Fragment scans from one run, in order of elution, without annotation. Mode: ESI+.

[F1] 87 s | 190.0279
89.003 / 10%, 116.018 / 32%, 117.023 / 3%, 134.031 / 2%, 144.017 / 37%, 145.020 / 3%, 162.030 / 100%, 163.033 / 9%, 164.036 / 1%

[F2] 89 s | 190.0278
89.003 / 7%, 116.018 / 32%, 117.021 / 2%, 134.031 / 2%, 144.017 / 36%, 145.020 / 3%, 162.030 / 100%, 163.033 / 6%

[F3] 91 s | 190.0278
89.003 / 8%, 116.018 / 30%, 117.021 / 3%, 134.033 / 2%, 144.017 / 38%, 145.021 / 4%, 162.030 / 100%, 163.033 / 9%, 190.028 / 1%

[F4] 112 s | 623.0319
289.931 / 7%, 331.943 / 10%, 351.951 / 7%, 393.963 / 20%, 413.970 / 13%, 415.966 / 12%, 455.982 / 18%, 457.978 / 5%, 475.989 / 20%, 477.985 / 34%, 540.004 / 87%, 541.008 / 9%, 558.015 / 26%, 623.032 / 100%

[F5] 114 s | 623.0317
289.930 / 6%, 331.943 / 9%, 351.950 / 7%, 393.963 / 18%, 413.969 / 11%, 415.965 / 10%, 455.982 / 15%, 457.979 / 4%, 475.990 / 17%, 477.985 / 31%, 540.004 / 84%, 541.006 / 9%, 558.015 / 28%, 623.032 / 100%

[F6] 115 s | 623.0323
289.931 / 7%, 331.943 / 11%, 351.948 / 7%, 393.964 / 20%, 413.970 / 11%, 415.966 / 13%, 455.983 / 17%, 457.978 / 6%, 475.989 / 19%, 477.985 / 35%, 540.004 / 91%, 541.006 / 9%, 558.016 / 30%, 623.032 / 100%

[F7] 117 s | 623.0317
289.930 / 5%, 331.943 / 10%, 351.951 / 6%, 393.963 / 19%, 413.970 / 13%, 415.966 / 12%, 455.983 / 16%, 457.976 / 5%, 475.989 / 17%, 477.985 / 32%, 540.004 / 82%, 541.007 / 9%, 558.015 / 26%, 623.032 / 100%

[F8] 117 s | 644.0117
394.938 / 5%, 602.018 / 14%, 603.026 / 8%, 644.010 / 100%

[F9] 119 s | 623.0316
289.930 / 5%, 331.943 / 9%, 351.950 / 7%, 393.963 / 18%, 413.970 / 12%, 415.966 / 11%, 455.982 / 16%, 457.979 / 6%, 475.989 / 17%, 477.986 / 30%, 540.004 / 85%, 541.006 / 10%, 558.014 / 26%, 623.032 / 100%

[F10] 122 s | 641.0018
602.021 / 100%

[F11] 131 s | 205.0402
84.924 / 4%, 92.015 / 4%, 105.035 / 3%, 107.053 / 3%, 120.015 / 11%, 129.015 / 10%, 129.997 / 3%, 131.031 / 3%, 132.017 / 8%, 147.028 / 100%, 148.012 / 9%, 161.046 / 4%, 205.039 / 29%

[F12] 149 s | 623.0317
289.929 / 6%, 331.942 / 11%, 351.949 / 7%, 393.962 / 21%, 413.969 / 12%, 415.966 / 13%, 455.982 / 18%, 457.977 / 5%, 475.989 / 20%, 477.985 / 35%, 540.004 / 94%, 541.007 / 10%, 558.015 / 29%, 623.032 / 100%

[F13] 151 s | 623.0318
289.928 / 7%, 331.943 / 10%, 351.950 / 8%, 393.963 / 22%, 413.970 / 14%, 415.966 / 13%, 455.984 / 17%, 457.977 / 6%, 475.989 / 18%, 477.985 / 32%, 540.004 / 91%, 541.005 / 11%, 558.015 / 27%, 623.032 / 100%

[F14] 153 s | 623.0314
289.930 / 8%, 331.943 / 11%, 351.951 / 9%, 393.963 / 21%, 413.970 / 13%, 415.966 / 12%, 455.983 / 18%, 457.977 / 7%, 475.990 / 21%, 477.985 / 36%, 540.004 / 87%, 541.006 / 9%, 558.015 / 30%, 623.032 / 100%

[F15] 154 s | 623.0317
289.929 / 6%, 331.943 / 10%, 351.950 / 8%, 393.962 / 17%, 413.970 / 11%, 415.965 / 12%, 455.982 / 16%, 457.977 / 5%, 475.990 / 18%, 477.985 / 32%, 540.003 / 84%, 541.007 / 9%, 558.015 / 26%, 623.031 / 100%

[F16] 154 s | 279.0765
92.015 / 21%, 108.012 / 59%, 122.041 / 8%, 123.049 / 5%, 124.057 / 100%, 125.041 / 4%, 125.058 / 5%, 155.985 / 39%, 156.988 / 4%, 186.011 / 33%, 204.023 / 55%, 206.021 / 5%, 213.094 / 19%, 279.076 / 12%

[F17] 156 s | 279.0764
92.015 / 28%, 95.026 / 4%, 108.012 / 65%, 109.015 / 3%, 110.028 / 4%, 122.041 / 7%, 124.057 / 100%, 125.043 / 3%, 125.059 / 7%, 155.985 / 44%, 186.011 / 25%, 204.023 / 52%, 213.093 / 19%, 279.076 / 12%

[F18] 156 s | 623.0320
289.929 / 6%, 331.943 / 9%, 351.950 / 8%, 393.963 / 17%, 413.970 / 11%, 415.964 / 10%, 455.983 / 16%, 457.981 / 5%, 475.990 / 16%, 477.984 / 31%, 540.004 / 81%, 541.007 / 10%, 558.016 / 26%, 623.031 / 100%

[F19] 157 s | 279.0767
92.015 / 25%, 93.021 / 4%, 95.026 / 6%, 108.012 / 62%, 110.029 / 4%, 122.041 / 9%, 124.057 / 100%, 125.060 / 7%, 155.986 / 49%, 186.011 / 29%, 204.023 / 53%, 205.026 / 4%, 213.094 / 20%, 279.076 / 10%

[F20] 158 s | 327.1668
159.053 / 1%, 163.062 / 1%, 173.046 / 1%, 187.003 / 1%, 191.060 / 3%, 195.050 / 1%, 223.047 / 2%, 224.110 / 1%, 228.995 / 1%, 253.057 / 2%, 307.141 / 1%, 325.117 / 3%, 325.151 / 6%, 327.167 / 100%

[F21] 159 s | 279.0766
92.014 / 27%, 95.027 / 5%, 108.012 / 67%, 109.016 / 5%, 110.028 / 3%, 122.042 / 10%, 124.057 / 100%, 125.040 / 5%, 125.060 / 6%, 155.986 / 40%, 186.010 / 23%, 204.023 / 52%, 213.094 / 16%, 279.076 / 9%

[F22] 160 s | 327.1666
86.061 / 2%, 91.020 / 1%, 148.048 / 1%, 163.046 / 1%, 179.048 / 1%, 191.059 / 3%, 217.029 / 1%, 241.061 / 1%, 249.088 / 1%, 261.093 / 1%, 267.176 / 1%, 325.117 / 3%, 325.151 / 14%, 327.167 / 100%

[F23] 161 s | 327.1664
91.019 / 3%, 127.007 / 2%, 139.046 / 2%, 159.053 / 3%, 165.066 / 2%, 187.019 / 2%, 267.104 / 2%, 271.066 / 2%, 291.109 / 2%, 307.139 / 2%, 311.170 / 2%, 312.108 / 2%, 325.151 / 26%, 327.167 / 100%

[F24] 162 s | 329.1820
72.042 / 6%, 105.037 / 8%, 109.068 / 2%, 119.056 / 3%, 139.079 / 3%, 143.029 / 3%, 189.003 / 3%, 214.033 / 3%, 219.082 / 3%, 309.156 / 3%, 327.167 / 64%, 329.182 / 100%

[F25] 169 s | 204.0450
95.051 / 3%, 116.018 / 14%, 129.040 / 2%, 144.018 / 35%, 144.990 / 2%, 145.019 / 4%, 162.030 / 100%, 163.032 / 3%

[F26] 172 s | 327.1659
93.036 / 4%, 161.072 / 5%, 165.030 / 4%, 165.071 / 4%, 173.071 / 4%, 179.012 / 4%, 180.041 / 7%, 181.027 / 3%, 265.157 / 4%, 307.137 / 4%, 325.114 / 4%, 325.151 / 60%, 325.200 / 4%, 327.166 / 100%

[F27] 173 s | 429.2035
60.079 / 11%, 119.054 / 11%, 151.013 / 8%, 165.030 / 5%, 166.062 / 8%, 181.032 / 5%, 203.031 / 8%, 211.098 / 6%, 249.131 / 7%, 267.137 / 13%, 427.149 / 7%, 427.190 / 18%, 427.223 / 24%, 429.203 / 100%

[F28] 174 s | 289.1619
97.067 / 9%, 109.069 / 10%, 125.066 / 9%, 153.015 / 45%, 168.116 / 15%, 170.036 / 31%, 188.011 / 12%, 196.111 / 15%, 198.034 / 36%, 199.042 / 13%, 226.032 / 14%, 254.029 / 100%, 255.029 / 11%, 272.038 / 14%

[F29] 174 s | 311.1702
107.018 / 5%, 131.057 / 6%, 137.033 / 6%, 145.074 / 7%, 149.068 / 5%, 157.075 / 6%, 159.059 / 5%, 178.023 / 5%, 181.059 / 5%, 235.113 / 5%, 283.134 / 5%, 309.114 / 13%, 309.151 / 21%, 311.169 / 100%

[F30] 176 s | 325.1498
105.035 / 6%, 127.059 / 5%, 147.090 / 6%, 213.065 / 6%, 259.152 / 19%, 260.151 / 5%, 265.158 / 11%, 305.123 / 8%, 307.104 / 6%, 307.140 / 11%, 323.097 / 10%, 323.135 / 19%, 323.168 / 9%, 325.149 / 100%

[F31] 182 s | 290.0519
124.009 / 14%, 137.020 / 12%, 152.007 / 20%, 153.016 / 61%, 164.010 / 14%, 216.047 / 49%, 226.031 / 100%, 227.038 / 22%, 228.045 / 20%, 244.044 / 33%, 254.029 / 46%, 262.054 / 14%, 272.039 / 18%, 290.052 / 44%

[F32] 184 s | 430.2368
81.032 / 2%, 99.012 / 6%, 102.059 / 6%, 115.007 / 12%, 123.087 / 16%, 124.090 / 2%, 159.040 / 40%, 160.043 / 3%, 176.067 / 5%, 216.104 / 100%, 217.108 / 15%, 242.121 / 6%, 303.038 / 2%, 430.236 / 11%

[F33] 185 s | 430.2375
79.017 / 3%, 81.033 / 6%, 99.011 / 9%, 102.057 / 7%, 115.008 / 13%, 123.086 / 17%, 159.039 / 39%, 160.041 / 4%, 216.104 / 100%, 217.107 / 17%, 220.040 / 3%, 242.121 / 8%, 427.221 / 4%, 430.237 / 10%

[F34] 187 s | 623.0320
289.928 / 7%, 331.943 / 11%, 351.949 / 9%, 393.963 / 22%, 413.970 / 13%, 415.966 / 12%, 455.982 / 18%, 457.980 / 7%, 475.989 / 20%, 477.985 / 32%, 540.003 / 88%, 541.007 / 9%, 558.015 / 30%, 623.031 / 100%

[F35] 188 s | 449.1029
84.993 / 6%, 135.051 / 3%, 140.041 / 3%, 147.053 / 3%, 211.071 / 7%, 245.136 / 2%, 251.082 / 3%, 287.042 / 10%, 295.090 / 3%, 303.037 / 100%, 304.041 / 15%, 305.042 / 5%, 447.195 / 4%, 447.228 / 3%

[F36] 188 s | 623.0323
289.930 / 6%, 331.943 / 11%, 351.950 / 8%, 393.962 / 18%, 413.970 / 10%, 415.966 / 12%, 455.983 / 17%, 457.978 / 5%, 475.990 / 20%, 477.985 / 31%, 540.004 / 88%, 541.007 / 9%, 558.016 / 27%, 623.032 / 100%

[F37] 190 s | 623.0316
287.934 / 5%, 289.930 / 6%, 331.942 / 11%, 351.950 / 7%, 393.962 / 20%, 413.970 / 11%, 415.965 / 12%, 455.981 / 18%, 475.989 / 18%, 477.984 / 31%, 540.003 / 87%, 541.006 / 9%, 558.015 / 31%, 623.031 / 100%

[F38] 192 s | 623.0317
289.930 / 7%, 331.943 / 11%, 351.949 / 9%, 353.945 / 6%, 393.963 / 20%, 413.970 / 14%, 415.965 / 13%, 455.983 / 18%, 475.991 / 20%, 477.985 / 35%, 540.004 / 88%, 541.006 / 11%, 558.015 / 30%, 623.031 / 100%

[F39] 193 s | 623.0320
289.930 / 7%, 331.942 / 11%, 351.950 / 8%, 393.963 / 24%, 413.970 / 15%, 415.966 / 13%, 455.982 / 20%, 457.980 / 5%, 475.989 / 23%, 477.985 / 36%, 540.004 / 93%, 541.007 / 10%, 558.015 / 33%, 623.032 / 100%

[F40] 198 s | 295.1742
146.078 / 5%, 159.091 / 6%, 165.027 / 6%, 203.045 / 5%, 251.040 / 5%, 293.159 / 15%, 295.173 / 100%

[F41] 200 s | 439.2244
100.080 / 2%, 133.073 / 4%, 135.050 / 2%, 157.075 / 3%, 184.055 / 3%, 187.127 / 2%, 203.033 / 3%, 217.042 / 2%, 257.111 / 2%, 277.163 / 4%, 369.180 / 7%, 437.208 / 5%, 437.242 / 9%, 439.225 / 100%

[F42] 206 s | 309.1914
95.051 / 4%, 105.039 / 6%, 113.031 / 5%, 117.039 / 4%, 119.056 / 4%, 120.052 / 6%, 123.013 / 4%, 133.074 / 4%, 147.053 / 4%, 157.075 / 4%, 167.025 / 4%, 291.179 / 10%, 307.176 / 4%, 309.191 / 100%

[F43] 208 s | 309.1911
107.053 / 7%, 109.033 / 4%, 119.054 / 4%, 132.060 / 3%, 133.072 / 5%, 135.050 / 4%, 145.038 / 4%, 145.076 / 10%, 154.137 / 4%, 265.129 / 5%, 291.177 / 11%, 292.213 / 11%, 307.143 / 4%, 309.192 / 100%

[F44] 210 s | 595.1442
119.018 / 6%, 147.017 / 100%, 148.019 / 7%, 165.030 / 4%, 184.052 / 4%, 259.072 / 3%, 287.041 / 37%, 288.046 / 5%, 291.073 / 9%, 365.155 / 3%, 555.254 / 4%, 557.303 / 7%, 570.249 / 3%, 593.318 / 9%

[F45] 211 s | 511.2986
125.992 / 9%, 131.056 / 11%, 135.088 / 8%, 175.051 / 8%, 199.089 / 8%, 203.086 / 9%, 209.115 / 9%, 222.093 / 12%, 453.257 / 49%, 454.264 / 11%, 508.258 / 14%, 509.230 / 14%, 509.267 / 39%, 511.298 / 100%

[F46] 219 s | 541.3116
99.010 / 3%, 109.036 / 2%, 120.051 / 2%, 161.068 / 3%, 179.081 / 3%, 207.079 / 3%, 392.178 / 2%, 483.267 / 2%, 484.237 / 3%, 485.250 / 4%, 523.290 / 3%, 538.302 / 3%, 539.290 / 11%, 541.311 / 100%

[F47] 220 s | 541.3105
131.021 / 2%, 133.071 / 2%, 147.976 / 3%, 175.085 / 2%, 187.127 / 2%, 227.085 / 3%, 229.127 / 5%, 392.163 / 3%, 459.277 / 3%, 481.241 / 3%, 497.286 / 3%, 538.307 / 2%, 539.295 / 18%, 541.311 / 100%

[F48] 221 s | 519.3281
119.055 / 26%, 145.074 / 26%, 173.108 / 37%, 187.125 / 36%, 189.105 / 22%, 203.122 / 30%, 215.125 / 23%, 233.136 / 29%, 267.145 / 25%, 481.290 / 25%, 483.303 / 23%, 501.316 / 20%, 517.310 / 31%, 519.328 / 100%

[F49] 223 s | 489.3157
109.069 / 17%, 119.056 / 21%, 133.071 / 21%, 145.075 / 16%, 159.090 / 22%, 161.071 / 17%, 161.109 / 17%, 187.089 / 18%, 314.066 / 31%, 329.091 / 100%, 330.095 / 23%, 427.282 / 17%, 487.260 / 18%, 487.301 / 32%

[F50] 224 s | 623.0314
289.929 / 7%, 331.942 / 13%, 351.952 / 8%, 393.963 / 20%, 413.969 / 15%, 415.965 / 14%, 455.983 / 18%, 457.979 / 6%, 475.990 / 21%, 477.985 / 35%, 540.004 / 90%, 541.006 / 10%, 558.015 / 29%, 623.032 / 100%

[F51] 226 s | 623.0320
289.929 / 6%, 331.943 / 10%, 351.950 / 8%, 393.962 / 19%, 413.970 / 15%, 415.966 / 14%, 455.983 / 19%, 457.977 / 6%, 475.989 / 19%, 477.984 / 36%, 540.004 / 87%, 541.007 / 10%, 558.015 / 27%, 623.032 / 100%

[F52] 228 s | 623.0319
289.930 / 6%, 331.943 / 11%, 351.950 / 8%, 393.962 / 21%, 413.969 / 15%, 415.965 / 13%, 455.982 / 17%, 457.979 / 6%, 475.988 / 21%, 477.985 / 37%, 540.003 / 89%, 541.005 / 10%, 558.014 / 29%, 623.031 / 100%

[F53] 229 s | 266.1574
137.029 / 5%, 203.121 / 27%, 219.155 / 100%, 220.159 / 14%

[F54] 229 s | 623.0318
289.929 / 6%, 331.943 / 10%, 351.949 / 8%, 393.963 / 20%, 413.969 / 15%, 415.965 / 12%, 455.983 / 18%, 457.978 / 5%, 475.989 / 19%, 477.985 / 34%, 540.004 / 88%, 541.006 / 10%, 558.015 / 27%, 623.032 / 100%

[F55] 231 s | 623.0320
289.930 / 6%, 331.943 / 13%, 351.951 / 9%, 393.963 / 21%, 413.971 / 13%, 415.966 / 12%, 455.983 / 19%, 457.978 / 7%, 475.990 / 21%, 477.985 / 35%, 540.004 / 91%, 541.007 / 10%, 558.015 / 30%, 623.032 / 100%

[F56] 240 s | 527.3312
109.069 / 1%, 119.054 / 2%, 129.044 / 1%, 157.077 / 2%, 175.087 / 2%, 183.092 / 1%, 193.099 / 2%, 323.190 / 1%, 429.295 / 4%, 473.284 / 1%, 485.281 / 1%, 524.306 / 1%, 525.315 / 58%, 527.331 / 100%

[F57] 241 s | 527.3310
133.072 / 2%, 145.074 / 2%, 159.091 / 3%, 183.092 / 2%, 189.109 / 2%, 197.097 / 2%, 263.110 / 2%, 426.108 / 2%, 483.344 / 3%, 485.290 / 3%, 511.257 / 3%, 524.303 / 4%, 525.314 / 49%, 527.332 / 100%

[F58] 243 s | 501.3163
135.088 / 24%, 147.090 / 24%, 159.093 / 25%, 173.107 / 36%, 175.125 / 30%, 185.109 / 25%, 187.125 / 26%, 203.123 / 22%, 455.309 / 25%, 457.327 / 36%, 465.295 / 22%, 483.308 / 40%, 499.294 / 29%, 501.317 / 100%

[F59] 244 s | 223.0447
73.009 / 5%, 91.020 / 4%, 150.997 / 10%, 169.009 / 6%, 190.980 / 61%, 191.977 / 6%, 192.979 / 6%, 196.952 / 5%, 207.013 / 62%, 208.012 / 12%, 208.992 / 100%, 209.993 / 20%, 210.990 / 7%, 214.967 / 3%

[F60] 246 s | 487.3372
119.054 / 34%, 133.073 / 25%, 135.089 / 30%, 145.075 / 30%, 147.089 / 28%, 159.092 / 31%, 161.107 / 26%, 175.123 / 23%, 185.110 / 29%, 187.127 / 37%, 189.141 / 30%, 201.142 / 28%, 205.138 / 35%, 487.337 / 100%

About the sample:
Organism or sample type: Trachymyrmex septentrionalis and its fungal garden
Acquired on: impact HD
Study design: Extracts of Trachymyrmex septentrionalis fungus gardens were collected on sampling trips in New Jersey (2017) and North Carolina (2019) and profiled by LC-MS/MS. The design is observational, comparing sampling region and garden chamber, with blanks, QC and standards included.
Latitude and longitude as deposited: 35.86 N, 78.76 W
Extract: dichloromethane:methanol 2:1
Material: fungus garden
Data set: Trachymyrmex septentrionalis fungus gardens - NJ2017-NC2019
